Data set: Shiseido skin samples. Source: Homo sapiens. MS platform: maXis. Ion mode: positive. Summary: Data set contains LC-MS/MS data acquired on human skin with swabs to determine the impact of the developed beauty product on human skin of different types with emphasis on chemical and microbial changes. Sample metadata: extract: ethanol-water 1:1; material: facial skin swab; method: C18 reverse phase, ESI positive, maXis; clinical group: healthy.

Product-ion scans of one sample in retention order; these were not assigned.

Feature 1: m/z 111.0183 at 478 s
HIGH [above 25% of base peak]: 84.0678, 100.9536, 101.0111

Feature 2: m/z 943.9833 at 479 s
LOW [below 5%]: 311.2896, 420.7632, 487.8268, 515.2598, 554.6838, 636.7883, 704.5553, 734.5634, 798.0545, 838.1805, 854.5764, 884.4213
MID [5-25%]: 216.0586, 425.2537, 476.9856, 860.5768
HIGH [above 25% of base peak]: 943.9902

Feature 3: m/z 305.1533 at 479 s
MID [5-25%]: 167.0385, 185.8878, 194.8723, 265.8868, 289.1253, 299.8824
HIGH [above 25% of base peak]: 305.1576

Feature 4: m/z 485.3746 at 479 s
LOW [below 5%]: 135.0834, 150.1359, 426.6805
MID [5-25%]: 133.0831, 315.1161, 361.2007, 429.9568, 466.7630, 483.1317, 483.3578
HIGH [above 25% of base peak]: 485.3816

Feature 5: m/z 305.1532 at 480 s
LOW [below 5%]: 178.9293, 287.2300, 288.9557
MID [5-25%]: 90.9740, 140.0759, 176.8632, 194.8665, 265.8808, 272.0630, 280.9212
HIGH [above 25% of base peak]: 305.1550

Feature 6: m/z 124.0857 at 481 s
MID [5-25%]: 123.0923, 124.0373
HIGH [above 25% of base peak]: 124.0862

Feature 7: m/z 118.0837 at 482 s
HIGH [above 25% of base peak]: 101.9486, 118.0842

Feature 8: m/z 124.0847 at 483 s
LOW [below 5%]: 123.9617
MID [5-25%]: 123.0915, 124.0355
HIGH [above 25% of base peak]: 124.0857

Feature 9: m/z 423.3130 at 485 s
HIGH [above 25% of base peak]: 135.1071, 162.9024, 240.9170, 328.7761, 342.8537, 360.8933

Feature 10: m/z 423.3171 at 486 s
HIGH [above 25% of base peak]: 126.0559, 162.9961, 164.0636, 177.0016, 274.9753, 280.9012, 284.8259, 320.1718, 330.2608, 340.7544, 371.8170, 384.7675, 400.3344, 421.3228

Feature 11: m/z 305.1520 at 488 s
MID [5-25%]: 119.1163
HIGH [above 25% of base peak]: 238.9075, 262.9025, 263.8921, 266.1559, 277.1694, 279.8999

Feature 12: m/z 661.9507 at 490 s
MID [5-25%]: 177.8729, 178.1188, 221.1355, 243.1427, 254.2909, 267.1726, 420.2333, 507.3468, 523.2741, 559.4249, 636.9094
HIGH [above 25% of base peak]: 133.0858, 177.1135, 183.2077, 296.6923, 311.2811, 333.1837, 341.3479, 602.8199, 659.4720, 659.9776, 661.9586

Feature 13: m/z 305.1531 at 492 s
MID [5-25%]: 253.9051, 257.8834, 263.9058, 280.9270, 281.9002
HIGH [above 25% of base peak]: 305.1541

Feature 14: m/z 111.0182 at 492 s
HIGH [above 25% of base peak]: 100.0114

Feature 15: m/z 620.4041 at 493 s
LOW [below 5%]: 151.9916, 161.1217, 289.0996, 335.9420, 347.7911, 355.2643, 377.2192, 413.2863, 483.2723, 485.3241, 491.4321, 504.8976, 517.3572, 540.0031, 551.2979, 569.3406, 609.4196, 609.9429, 617.4011, 617.9249, 618.4207
HIGH [above 25% of base peak]: 620.4106

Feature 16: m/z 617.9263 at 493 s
MID [5-25%]: 221.1331, 243.1169, 286.9845, 331.0684, 358.7785, 506.6561, 539.9938, 609.4158, 613.3348, 615.4307, 615.4807
HIGH [above 25% of base peak]: 89.0590, 99.1156, 133.0838, 141.1630, 177.1112, 363.2525, 366.1590, 485.2785, 493.3795, 615.8326, 617.9334

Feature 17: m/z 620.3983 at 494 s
MID [5-25%]: 187.0182, 310.9418, 523.1877, 538.7480
HIGH [above 25% of base peak]: 133.1201, 178.9924, 235.0373, 278.1468, 284.0975, 312.7637, 352.9412, 446.7152, 449.3591, 477.9902, 487.0052, 540.0068, 609.4113, 617.4264, 617.9445, 618.4263

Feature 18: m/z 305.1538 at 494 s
LOW [below 5%]: 221.1507, 282.1885
MID [5-25%]: 115.0734, 221.8727, 245.8683
HIGH [above 25% of base peak]: 305.1579

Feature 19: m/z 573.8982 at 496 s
HIGH [above 25% of base peak]: 125.0820, 133.0855, 135.1061, 233.1322, 240.8863, 254.1480, 261.1331, 289.1730, 306.1615, 341.3751, 354.7769, 378.2212, 385.3659, 402.2940, 421.2499, 440.2490, 481.2556, 531.2166, 539.4287, 565.8953, 569.3105, 571.4229

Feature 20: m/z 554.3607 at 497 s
HIGH [above 25% of base peak]: 89.0498, 115.9634, 133.0844, 169.1983, 190.8945, 191.8978, 232.1217, 245.9307, 249.1586, 303.1368, 324.7834, 378.2037, 378.3427, 419.2189, 526.6910, 532.6923, 535.4628, 539.0185, 543.3624, 543.8654, 551.8884, 552.3965

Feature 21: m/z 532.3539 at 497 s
MID [5-25%]: 195.0952, 530.3787
HIGH [above 25% of base peak]: 133.0894, 139.1341, 160.0411, 161.0265, 184.8903, 221.1407, 328.6923, 367.1850, 367.7787, 368.7333, 377.2041, 384.1970, 401.2554, 428.3229, 435.2220, 437.2321, 448.9733, 471.1662, 481.2616, 525.2903

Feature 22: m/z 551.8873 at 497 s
HIGH [above 25% of base peak]: 117.0884, 133.0821, 177.1095, 185.0711, 190.9043, 196.8860, 229.9153, 245.0732, 265.9991, 288.9521, 297.9326, 341.3418, 371.0938, 419.2363, 422.7922, 474.3549, 528.5111, 529.4922, 536.9979, 544.3866, 549.3941, 551.8802

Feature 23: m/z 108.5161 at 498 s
HIGH [above 25% of base peak]: 98.0118, 100.0135, 100.5086, 108.5147

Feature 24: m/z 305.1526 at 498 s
MID [5-25%]: 228.9016, 235.8987, 261.9518, 281.8982, 303.1226, 303.1691
HIGH [above 25% of base peak]: 305.1548

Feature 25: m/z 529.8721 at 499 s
MID [5-25%]: 309.9548, 325.3056, 380.0327
HIGH [above 25% of base peak]: 89.0571, 97.0981, 133.0820, 184.8885, 202.8974, 232.1274, 246.9339, 297.0125, 311.2947, 382.9380, 410.1572, 436.7838, 444.2993, 481.8525, 484.7278, 521.8575

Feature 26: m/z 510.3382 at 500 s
MID [5-25%]: 340.7988, 469.3160, 482.8569, 484.1597, 507.3971
HIGH [above 25% of base peak]: 89.0554, 225.1155, 254.1414, 373.2172, 392.1374, 462.7867, 510.3394

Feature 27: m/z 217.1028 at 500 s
MID [5-25%]: 181.0934
HIGH [above 25% of base peak]: 217.1016

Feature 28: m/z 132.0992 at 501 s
LOW [below 5%]: 115.9795
MID [5-25%]: 86.0989, 111.0192, 112.0154
HIGH [above 25% of base peak]: 132.1011

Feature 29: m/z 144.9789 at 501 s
HIGH [above 25% of base peak]: 121.9669, 144.9783

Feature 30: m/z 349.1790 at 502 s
MID [5-25%]: 168.0549, 322.1905
HIGH [above 25% of base peak]: 162.9047, 244.8520, 276.8227, 303.8377, 315.7554, 347.1610
